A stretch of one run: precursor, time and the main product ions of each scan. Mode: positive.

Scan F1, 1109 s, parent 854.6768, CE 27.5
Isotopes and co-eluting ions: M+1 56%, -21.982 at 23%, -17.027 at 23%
[60.056, 91%]
[78.921, 34%]
[91.949, 45%]
[91.953, 82%]
[363.228, 41%]
[437.361, 75%]
[439.382, 100%]
[505.108, 45%]
[558.886, 41%]
[587.698, 46%]

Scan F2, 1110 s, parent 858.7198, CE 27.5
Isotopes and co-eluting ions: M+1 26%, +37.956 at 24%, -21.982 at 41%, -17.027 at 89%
[62.007, 25%]
[64.947, 19%]
[91.953, 82%]
[95.086, 34%]
[112.082, 24%]
[162.209, 25%]
[184.074, 100%]
[257.212, 50%]
[433.347, 24%]
[528.375, 28%]
[537.451, 34%]
[605.856, 27%]

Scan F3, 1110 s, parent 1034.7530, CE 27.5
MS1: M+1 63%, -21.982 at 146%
[91.949, 17%]
[91.955, 12%]
[114.973, 8%]
[184.861, 6%]
[193.826, 8%]
[528.709, 7%]
[543.798, 7%]
[623.904, 7%]
[664.030, 7%]
[753.483, 10%]
[937.055, 8%]
[1034.757, 100%]

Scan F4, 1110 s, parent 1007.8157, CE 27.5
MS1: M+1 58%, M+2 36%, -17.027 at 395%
[91.949, 77%]
[91.954, 100%]
[175.847, 65%]
[398.226, 54%]
[670.386, 66%]

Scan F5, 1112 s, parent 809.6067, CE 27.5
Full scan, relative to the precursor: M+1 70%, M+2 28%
[81.070, 31%]
[91.953, 100%]
[136.019, 24%]
[155.832, 26%]
[175.911, 28%]
[184.074, 57%]
[429.725, 38%]
[546.127, 28%]
[547.836, 29%]

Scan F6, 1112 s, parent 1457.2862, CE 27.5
[119.021, 20%]
[205.229, 19%]
[227.759, 18%]
[435.875, 20%]
[451.963, 22%]
[623.345, 23%]
[686.644, 68%]
[793.636, 100%]
[911.466, 23%]
[940.575, 22%]

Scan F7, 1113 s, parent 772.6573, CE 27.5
[57.070, 18%]
[58.925, 17%]
[91.949, 29%]
[152.987, 18%]
[169.020, 23%]
[184.074, 33%]
[203.181, 30%]
[247.749, 22%]
[269.228, 29%]
[277.281, 20%]
[287.238, 49%]
[288.243, 40%]
[381.359, 21%]
[468.421, 27%]
[522.525, 18%]
[544.508, 100%]

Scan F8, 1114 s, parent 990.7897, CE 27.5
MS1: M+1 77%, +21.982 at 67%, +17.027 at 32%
[90.977, 7%]
[91.951, 13%]
[158.965, 14%]
[192.030, 3%]
[226.952, 17%]
[282.280, 100%]
[282.305, 3%]
[310.310, 14%]
[653.271, 3%]
[654.887, 3%]
[671.443, 3%]

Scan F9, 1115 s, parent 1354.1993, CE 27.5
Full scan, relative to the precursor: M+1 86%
[467.411, 20%]
[628.814, 15%]
[659.596, 21%]
[717.604, 100%]
[779.895, 18%]
[936.347, 16%]
[1217.700, 17%]
[1286.724, 18%]

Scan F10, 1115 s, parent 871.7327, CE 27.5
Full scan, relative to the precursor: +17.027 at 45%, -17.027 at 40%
[64.964, 27%]
[69.035, 32%]
[91.948, 47%]
[91.954, 92%]
[125.105, 33%]
[153.814, 34%]
[184.074, 100%]
[205.832, 36%]
[297.856, 39%]
[410.909, 36%]
[509.330, 36%]
[523.650, 36%]
[532.524, 40%]
[617.110, 43%]

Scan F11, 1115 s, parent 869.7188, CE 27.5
[91.948, 67%]
[91.953, 100%]
[118.136, 47%]
[182.849, 48%]
[208.930, 47%]
[289.038, 47%]

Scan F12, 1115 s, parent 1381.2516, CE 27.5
[118.091, 9%]
[339.059, 8%]
[376.124, 8%]
[573.400, 9%]
[686.554, 8%]
[686.644, 100%]
[717.599, 27%]
[1198.349, 9%]

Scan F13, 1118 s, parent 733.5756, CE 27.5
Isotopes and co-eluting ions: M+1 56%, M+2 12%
[91.948, 51%]
[91.954, 100%]
[108.103, 31%]
[123.118, 38%]
[184.074, 87%]
[204.946, 35%]

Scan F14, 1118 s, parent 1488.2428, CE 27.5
[269.180, 17%]
[504.172, 19%]
[624.760, 20%]
[768.533, 18%]
[793.637, 100%]
[860.081, 21%]

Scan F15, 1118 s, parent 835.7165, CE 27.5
[91.948, 53%]
[91.954, 100%]
[95.086, 44%]
[135.117, 27%]
[163.939, 25%]
[189.153, 35%]
[465.085, 27%]
[548.477, 39%]
[575.510, 31%]
[576.499, 53%]
[743.951, 27%]

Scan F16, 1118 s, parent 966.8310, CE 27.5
[91.949, 12%]
[91.955, 8%]
[252.270, 5%]
[259.017, 4%]
[264.241, 5%]
[264.269, 100%]
[282.280, 35%]
[308.294, 9%]
[528.976, 4%]

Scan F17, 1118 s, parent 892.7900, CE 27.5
[67.055, 31%]
[81.071, 51%]
[83.086, 45%]
[91.950, 100%]
[95.086, 68%]
[109.102, 70%]
[121.005, 28%]
[121.102, 52%]
[149.133, 33%]
[226.108, 73%]
[339.293, 42%]
[578.683, 33%]
[619.754, 35%]
[842.628, 35%]

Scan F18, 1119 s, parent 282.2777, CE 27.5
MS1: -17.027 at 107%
[52.875, 3%]
[62.492, 4%]
[65.374, 3%]
[66.989, 3%]
[80.362, 3%]
[91.953, 9%]
[188.272, 4%]
[282.280, 100%]

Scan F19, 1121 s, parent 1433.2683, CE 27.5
[109.102, 17%]
[121.102, 2%]
[123.117, 5%]
[135.117, 2%]
[165.164, 2%]
[183.175, 26%]
[211.207, 4%]
[247.243, 2%]
[257.211, 3%]
[265.253, 6%]
[439.379, 91%]
[467.411, 38%]
[493.427, 11%]
[495.442, 59%]
[521.458, 100%]
[549.488, 4%]

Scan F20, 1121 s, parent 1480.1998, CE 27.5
[194.854, 3%]
[296.861, 3%]
[324.291, 4%]
[342.708, 3%]
[490.397, 5%]
[495.441, 12%]
[517.421, 9%]
[554.509, 4%]
[717.603, 100%]
[718.605, 79%]
[988.884, 4%]

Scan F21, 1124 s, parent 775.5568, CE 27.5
[80.948, 100%]
[91.949, 24%]
[183.872, 9%]
[516.680, 8%]
[717.603, 19%]
[718.051, 9%]

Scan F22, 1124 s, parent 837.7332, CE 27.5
[71.103, 35%]
[74.000, 31%]
[81.070, 40%]
[91.954, 89%]
[95.086, 90%]
[140.016, 40%]
[155.869, 44%]
[184.075, 42%]
[192.161, 43%]
[279.149, 39%]
[454.133, 35%]
[522.459, 58%]
[620.058, 51%]
[769.621, 100%]
[828.216, 43%]

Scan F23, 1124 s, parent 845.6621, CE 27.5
[91.949, 81%]
[91.956, 29%]
[118.894, 13%]
[164.078, 12%]
[183.119, 15%]
[184.075, 38%]
[219.876, 14%]
[541.423, 16%]
[845.665, 100%]

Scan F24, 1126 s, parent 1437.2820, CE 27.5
[109.102, 11%]
[109.122, 4%]
[183.175, 7%]
[439.377, 22%]
[440.383, 13%]
[441.386, 14%]
[461.362, 10%]
[467.411, 8%]
[468.410, 8%]
[474.669, 4%]
[495.440, 17%]
[496.444, 14%]
[497.446, 11%]
[517.423, 7%]
[521.455, 16%]
[522.460, 15%]
[523.465, 15%]
[524.467, 7%]
[543.438, 7%]
[557.697, 5%]
[717.602, 46%]
[743.616, 100%]

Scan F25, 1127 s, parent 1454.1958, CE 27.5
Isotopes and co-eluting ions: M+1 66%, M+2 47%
[303.883, 91%]
[386.810, 100%]
[591.873, 90%]
[601.378, 95%]

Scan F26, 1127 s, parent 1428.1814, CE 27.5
[276.857, 73%]
[339.961, 82%]
[340.668, 85%]
[489.497, 78%]
[508.700, 77%]
[770.676, 74%]
[1038.719, 94%]
[1173.636, 98%]
[1260.620, 100%]

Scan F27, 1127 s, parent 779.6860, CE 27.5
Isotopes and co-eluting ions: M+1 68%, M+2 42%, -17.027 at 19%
[91.953, 100%]
[421.718, 14%]
[498.083, 14%]
[557.897, 14%]

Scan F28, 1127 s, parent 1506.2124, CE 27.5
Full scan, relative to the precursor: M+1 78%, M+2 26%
[131.939, 16%]
[178.102, 14%]
[267.886, 15%]
[717.598, 65%]
[743.617, 100%]
[1017.548, 20%]
[1308.944, 17%]

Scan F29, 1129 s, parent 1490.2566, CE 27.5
[109.102, 5%]
[461.360, 5%]
[467.410, 9%]
[489.392, 10%]
[490.397, 5%]
[515.409, 5%]
[519.441, 7%]
[520.443, 5%]
[521.458, 8%]
[541.424, 15%]
[542.425, 6%]
[543.437, 9%]
[547.474, 8%]
[569.455, 10%]
[570.458, 6%]
[717.604, 5%]
[743.618, 57%]
[744.621, 47%]
[769.634, 100%]
[770.637, 88%]
[795.650, 21%]
[796.652, 21%]

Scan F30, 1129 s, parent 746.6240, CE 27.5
[57.071, 10%]
[91.951, 87%]
[100.966, 10%]
[108.135, 10%]
[156.866, 11%]
[307.333, 12%]
[466.776, 12%]
[502.906, 14%]
[746.624, 100%]

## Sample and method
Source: Mus musculus
MS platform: Thermo Q Exactive Orbitrap
Treatment: vehicle
Material: blood plasma
Medium: linoleic acid-enriched diet
Sample: diet: LA; chromatography: Reversed phase; Thermo Acclaim C30 (150 x 2.1mm,3um); sample source: Plasma
Study: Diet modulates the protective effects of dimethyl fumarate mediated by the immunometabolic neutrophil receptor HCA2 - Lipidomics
